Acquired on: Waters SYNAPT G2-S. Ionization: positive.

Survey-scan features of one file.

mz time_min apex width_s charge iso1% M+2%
424.734 7.00 1.0e4 5 - - -
561.633 7.00 9.7e3 4 3 94 -
399.234 7.02 5.7e4 7 1 20 10
320.124 7.02 1.5e4 5 - - -
603.057 7.02 1.5e4 5 2 38 -
602.807 7.02 1.4e4 5 2 105 -
731.337 7.02 1.4e4 6 1 51 -
367.196 7.02 1.1e4 10 - - -
486.221 7.02 1.1e4 8 - - -
136.076 7.02 9.4e3 5 - - -
371.228 7.04 3.4e4 4 2 33 -
358.197 7.04 2.1e4 9 - - -
594.279 7.04 1.6e4 5 1 46 -
741.450 7.04 1.2e4 4 - - -
479.259 7.06 3.9e4 6 - - -
637.354 7.06 1.1e4 4 - - -
552.273 7.06 1.1e4 6 - - -
427.215 7.06 1.0e4 5 - - -
265.155 7.07 2.1e5 5 1 12 -
415.255 7.07 4.1e4 5 1 27 -
404.133 7.07 3.9e4 5 - - -
287.136 7.07 3.2e4 6 - - -
410.192 7.07 2.9e4 8 - - -
166.086 7.07 2.5e4 6 - - -
437.237 7.07 2.1e4 9 - - -
120.081 7.07 1.8e4 9 - - -
470.297 7.07 1.5e4 5 - - -
405.213 7.07 1.5e4 7 - - -
432.174 7.07 1.4e4 7 - - -
872.483 7.07 1.1e4 5 - - -
562.290 7.07 1.0e4 6 - - -
476.248 7.07 9.8e3 11 - - -
496.761 7.09 5.3e4 5 2 60 -
561.288 7.09 1.5e4 13 - - -
433.220 7.12 5.0e4 6 1 26 10
414.177 7.12 1.4e4 5 - - -
315.203 7.12 1.1e4 5 - - -
548.293 7.12 9.4e3 8 2 46 -
336.153 7.14 5.0e4 6 1 14 -
449.201 7.14 2.1e4 7 - - -
